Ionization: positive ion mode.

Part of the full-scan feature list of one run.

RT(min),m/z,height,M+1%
15.58,563.530,5.7e1,-
15.58,690.685,3.8e1,64
15.58,619.593,3.4e1,-
15.58,698.644,2.7e1,-
15.58,167.985,1.2e1,-
15.58,512.508,6.3e1,-
15.58,607.604,4.7e1,-
15.58,518.460,3.4e1,-
15.58,427.298,2.1e1,-
15.58,557.464,1.6e1,-
15.59,624.637,7.3e1,-
15.59,498.497,5.4e1,-
15.59,674.650,4.8e1,-
15.59,245.879,2.0e1,-
15.60,509.491,4.6e1,-
15.60,544.485,3.0e1,-
15.60,500.512,2.7e1,-
15.60,103.956,2.3e1,-
15.60,493.443,1.5e1,-
15.60,754.693,1.4e1,-
15.61,560.520,7.4e1,-
15.61,579.559,6.9e1,-
15.61,664.679,5.3e1,-
15.61,635.636,5.3e1,-
15.61,142.992,4.2e1,-
15.61,642.591,4.1e1,-
15.61,603.561,3.9e1,-
15.61,651.660,3.7e1,-
15.61,597.621,3.6e1,-
15.61,631.597,3.5e1,-
15.61,514.534,3.3e1,-
15.61,712.674,2.5e1,-
15.61,101.010,2.3e1,-
15.61,105.955,1.6e1,-
15.61,129.990,1.2e1,-
15.62,662.658,6.1e1,-
15.62,523.499,4.4e1,-
15.62,635.621,3.9e1,-
15.62,464.428,1.4e1,-
15.63,498.506,5.5e1,-
15.63,542.564,4.9e1,-
15.63,572.508,4.4e1,-
15.63,468.457,3.2e1,-
15.63,718.729,2.8e1,-
15.63,667.687,2.3e1,-
15.64,553.552,6.3e1,-
15.64,537.523,4.3e1,-
15.64,684.648,3.1e1,-
15.64,675.668,2.7e1,-
15.64,476.427,1.9e1,-
15.64,565.554,6.6e1,-
15.64,593.576,6.0e1,-
15.64,609.600,4.6e1,-
15.64,702.672,3.8e1,-
15.64,507.478,2.0e1,-
15.64,442.431,1.4e1,-
15.65,546.502,6.1e1,-
15.65,532.486,5.6e1,-
15.65,595.593,5.1e1,-
15.65,513.515,3.4e1,-
15.65,575.530,3.4e1,-
15.65,507.268,3.3e1,-
15.65,470.481,3.2e1,-
15.65,700.660,2.8e1,-
15.65,499.508,2.6e1,-
15.66,621.609,5.1e1,-
15.66,484.483,4.5e1,-
15.66,615.556,3.7e1,-
15.66,704.692,3.5e1,57
15.66,651.651,3.3e1,-
15.66,504.459,2.9e1,-
15.66,158.966,2.5e1,-
15.66,730.725,2.0e1,-
15.66,707.712,1.5e1,-
15.67,652.656,6.1e1,-
15.67,506.476,5.4e1,-
15.67,670.617,3.1e1,-
15.67,466.434,2.9e1,-
15.67,706.723,2.8e1,-
15.68,624.634,6.5e1,-
15.68,142.989,3.1e1,-
15.68,673.650,2.7e1,-
15.68,117.963,1.7e1,-
15.68,399.305,1.5e1,-
15.69,638.645,5.8e1,-
15.69,572.522,5.2e1,-
15.69,635.633,5.1e1,-
15.69,541.555,4.8e1,-
15.69,145.958,4.6e1,-
15.69,573.520,3.4e1,-
15.69,684.638,3.2e1,-
15.69,385.343,3.0e1,-
15.69,730.711,2.2e1,-
15.69,340.356,1.5e1,-
15.69,534.507,7.3e1,-
15.69,494.474,5.8e1,-
15.69,658.635,5.2e1,-
15.69,674.649,5.2e1,-
15.69,714.697,2.9e1,-
15.69,483.478,1.9e1,-
15.69,671.615,1.8e1,-
15.69,137.964,1.3e1,-
15.69,430.921,1.2e1,-
15.70,498.500,6.4e1,-
15.70,482.465,5.5e1,-
15.70,589.541,4.5e1,-
15.70,647.636,4.3e1,-
15.70,521.489,3.7e1,-
15.70,692.710,3.6e1,-
15.70,556.576,3.6e1,-
15.70,641.571,2.4e1,-
15.70,696.665,2.0e1,-
15.70,355.275,1.8e1,-
15.70,713.699,1.4e1,-
15.71,508.484,6.9e1,-
15.71,579.570,6.3e1,-
15.71,565.546,6.0e1,-
15.71,690.682,4.3e1,-
15.71,702.687,3.4e1,-
15.71,507.261,3.4e1,-
15.71,657.618,3.3e1,-
15.71,115.966,3.0e1,-
15.71,612.649,2.6e1,-
15.72,512.515,6.9e1,-
15.72,593.576,6.3e1,-
15.72,649.643,4.8e1,-
15.72,558.501,4.6e1,-
15.72,561.517,3.7e1,-
15.72,656.614,3.2e1,-
15.72,629.576,2.9e1,-
15.72,472.478,1.8e1,-
15.73,633.618,4.7e1,-
15.73,619.600,4.6e1,-
15.73,555.568,4.4e1,-
15.73,617.581,4.2e1,-
15.73,549.527,3.8e1,-
15.73,511.501,3.7e1,-
15.73,720.739,2.1e1,-
15.73,557.585,1.9e1,-
15.73,306.891,1.8e1,-
15.74,570.580,5.4e1,-
15.74,518.468,4.3e1,-
15.74,637.653,3.8e1,-
15.74,468.464,3.4e1,-
15.74,613.536,2.5e1,-
15.75,577.554,6.8e1,-
15.75,589.556,5.6e1,-
15.75,623.630,4.9e1,-
15.75,666.685,4.3e1,-
15.75,662.648,7.2e1,-
15.75,600.543,5.4e1,-
15.75,678.684,5.0e1,-
15.75,572.511,4.3e1,-
15.75,146.982,3.8e1,-
15.75,158.964,3.1e1,-
15.75,659.622,3.0e1,-
15.75,500.518,2.8e1,-
15.75,483.465,2.0e1,-
15.76,525.515,5.6e1,-
15.76,639.658,3.4e1,-
15.76,243.884,3.0e1,-
15.77,542.556,4.6e1,-
15.77,587.529,4.0e1,-
15.77,698.666,3.3e1,-
15.77,704.687,3.0e1,-
15.77,427.323,2.9e1,-
15.77,142.997,2.9e1,-
15.77,514.541,2.6e1,-
15.77,685.628,2.4e1,-
15.78,526.534,7.4e1,-
15.78,567.568,6.9e1,-
15.78,617.573,4.1e1,-
15.78,647.626,4.1e1,-
15.78,384.343,3.6e1,-
15.78,698.651,3.4e1,-
15.78,611.617,3.0e1,-
15.78,680.699,2.9e1,-
15.78,705.683,2.7e1,-
15.78,731.729,1.5e1,-
15.79,686.663,3.9e1,-
15.79,597.610,3.7e1,-
15.79,716.696,2.7e1,-
15.79,478.437,2.5e1,-
15.79,724.684,2.4e1,-
15.79,685.643,2.1e1,-
15.79,516.441,2.1e1,-
15.80,660.639,7.0e1,-
15.80,547.509,3.7e1,-
15.80,533.488,3.1e1,-
15.80,746.743,1.8e1,-
15.80,556.454,1.4e1,-
15.80,454.431,1.3e1,-
15.80,512.511,6.8e1,-
15.80,395.225,5.6e1,-
15.80,732.723,2.0e1,-
15.80,733.746,1.5e1,-
15.81,666.673,5.2e1,-
15.81,688.672,4.7e1,-
15.81,530.479,3.0e1,-
15.81,699.662,2.5e1,-
15.81,519.483,2.3e1,-
15.81,613.657,1.6e1,-
15.81,697.645,1.5e1,-
15.81,740.694,1.2e1,-
15.82,658.625,6.6e1,-
15.82,586.536,6.5e1,-
15.82,525.520,4.4e1,-
15.82,615.561,4.1e1,-
15.82,677.661,3.3e1,-
15.82,527.535,2.8e1,-
15.82,499.506,2.6e1,-
15.82,720.715,2.4e1,-
15.82,103.958,2.3e1,-
15.82,730.717,2.1e1,-
15.82,453.772,1.6e1,-
15.83,650.645,7.4e1,-
15.83,664.661,6.5e1,-
15.83,642.588,5.0e1,-
15.83,615.569,3.5e1,-
15.83,573.513,3.4e1,-
15.83,457.326,1.4e1,-
15.84,593.582,7.2e1,-
15.84,141.982,5.7e1,-
15.84,555.568,5.2e1,-
15.84,563.538,5.0e1,-
15.84,665.676,3.0e1,-
15.84,115.968,1.9e1,-
15.85,553.551,7.4e1,-
15.85,672.641,4.9e1,-
15.85,584.518,4.2e1,-
15.85,714.685,3.4e1,-
15.85,507.269,2.9e1,-
15.85,701.674,2.7e1,-
15.85,485.484,2.0e1,-
15.85,355.273,1.9e1,-
15.86,512.522,6.7e1,43
15.86,146.981,3.9e1,-
15.86,687.647,3.1e1,-
15.86,678.676,5.7e1,-
15.86,182.965,5.1e1,-
15.86,649.633,4.8e1,-
15.86,661.636,3.9e1,-
15.86,547.494,3.5e1,-
15.86,223.992,3.4e1,-
15.86,518.475,3.3e1,-
15.86,675.671,3.2e1,-
15.86,468.453,2.7e1,-
15.87,642.597,5.7e1,-
15.87,652.674,4.8e1,-
15.87,575.535,4.8e1,-
15.87,663.651,3.9e1,-
15.87,519.466,2.6e1,-
15.88,595.599,6.9e1,-
15.88,623.631,4.9e1,-
15.88,544.483,3.6e1,-
15.88,265.964,2.6e1,-
15.88,507.464,2.4e1,-
15.89,621.609,5.6e1,-
15.89,658.617,5.5e1,-
15.89,572.531,5.1e1,-
15.89,705.695,2.7e1,-
15.89,470.478,2.5e1,-
15.89,450.388,2.4e1,-
15.89,516.459,1.9e1,-
15.90,674.657,6.5e1,-
15.90,496.479,6.3e1,-
15.90,652.662,6.0e1,-
15.90,598.628,3.3e1,-
15.90,495.475,2.6e1,-
15.90,721.738,1.5e1,-
15.90,393.301,1.5e1,-
15.91,591.558,5.6e1,-
15.91,482.468,4.5e1,-
15.91,453.784,1.6e1,-
15.91,672.637,4.9e1,-
15.91,523.508,3.9e1,-
15.91,535.502,3.3e1,-
15.91,485.336,3.3e1,-
15.91,716.680,3.2e1,-
15.91,470.467,3.0e1,-
15.91,339.341,1.8e1,-
15.91,736.765,1.2e1,-
15.92,614.562,6.8e1,-
15.92,512.515,6.4e1,-
15.92,690.686,5.5e1,44
15.92,494.467,4.8e1,-
15.92,141.987,4.1e1,-
15.92,541.547,3.8e1,-
15.92,570.595,3.7e1,-
15.92,682.618,3.6e1,-
15.92,704.683,3.2e1,-
15.92,499.508,2.6e1,-
15.92,165.992,1.5e1,-
15.93,635.630,5.1e1,-
15.93,656.607,4.3e1,-
15.93,113.015,3.3e1,-
15.93,427.313,2.8e1,-
15.93,223.992,2.6e1,-
15.94,556.569,5.0e1,-
15.94,647.633,4.5e1,-
15.94,223.988,3.4e1,-
15.94,243.886,2.0e1,-
15.95,692.707,4.3e1,-
15.95,643.595,4.2e1,-
15.95,694.696,3.9e1,-
15.95,637.655,3.8e1,-
15.95,703.694,3.1e1,-
15.95,186.980,2.8e1,-
15.95,136.019,2.2e1,-
15.95,493.463,2.0e1,-
15.95,129.990,1.7e1,-
15.96,600.541,5.6e1,-
15.96,605.579,5.5e1,-
15.96,589.541,5.5e1,-
15.96,441.318,5.0e1,-
15.96,617.586,4.7e1,-
15.96,572.522,4.4e1,-
15.96,706.718,3.8e1,-
15.96,509.495,2.6e1,-
15.96,707.743,1.8e1,-
15.97,674.657,6.5e1,-
15.97,700.674,3.8e1,-
15.97,558.511,3.6e1,-
15.97,504.455,2.9e1,-
15.97,341.260,2.2e1,-
15.97,436.369,2.0e1,-
15.97,484.487,4.7e1,-
15.97,338.341,4.5e1,-
15.97,631.588,4.1e1,-
15.98,567.561,7.2e1,-
15.98,537.516,4.5e1,-
15.98,675.671,3.8e1,-
15.98,584.609,3.1e1,-
15.98,653.665,3.0e1,-
15.98,362.925,2.4e1,-
15.98,671.628,2.1e1,-
15.98,585.531,2.0e1,-
15.99,678.688,5.7e1,-
15.99,656.620,5.3e1,-
15.99,145.956,3.5e1,-
15.99,500.519,2.3e1,-
15.99,495.469,2.0e1,-
15.99,129.987,1.6e1,-
15.99,452.428,1.6e1,-
15.99,517.427,1.3e1,-
16.00,512.523,6.5e1,-
16.00,649.632,4.7e1,-
16.00,684.640,4.7e1,-
16.00,558.496,4.1e1,-
16.00,702.689,3.6e1,-
16.00,703.678,2.4e1,-
16.00,701.689,2.3e1,-
16.00,487.493,1.4e1,-
16.01,577.540,6.2e1,-
16.01,628.584,6.0e1,-
16.01,623.621,5.4e1,-
16.01,611.632,3.8e1,-
16.01,705.716,3.0e1,-
16.01,689.685,2.5e1,-
16.01,519.475,1.9e1,-
16.02,619.592,6.0e1,-
16.02,518.462,3.8e1,-
16.02,399.303,2.6e1,-
16.02,563.529,5.3e1,-
16.02,666.686,5.0e1,-
16.02,141.988,3.5e1,-
16.02,485.347,2.0e1,-
16.03,664.678,6.7e1,-
16.03,549.524,5.0e1,-
16.03,635.620,4.7e1,-
16.03,544.489,4.1e1,45
16.03,599.501,2.0e1,-
16.03,490.438,1.9e1,-
16.03,625.533,1.4e1,-
16.03,543.554,1.3e1,-
16.04,664.662,7.4e1,-
16.04,607.593,6.1e1,-
16.04,146.979,4.0e1,-
16.04,661.647,3.6e1,-
16.04,695.716,1.8e1,-
16.05,532.486,5.7e1,-
16.05,555.557,5.4e1,-
16.05,686.660,4.9e1,-
16.05,583.596,4.8e1,-
16.05,657.617,3.0e1,-
16.05,731.720,1.8e1,-
16.05,758.745,1.8e1,-
16.05,165.988,1.6e1,-
16.06,565.548,6.9e1,-
16.06,633.615,5.3e1,-
16.06,535.502,4.3e1,-
16.06,729.703,1.8e1,-
16.07,609.610,5.5e1,-
16.07,718.707,3.8e1,-
16.07,355.283,1.7e1,-
16.07,471.472,1.3e1,-
16.07,453.790,1.3e1,-
16.08,607.587,6.5e1,-
16.08,635.630,6.1e1,-
16.08,645.612,4.3e1,-
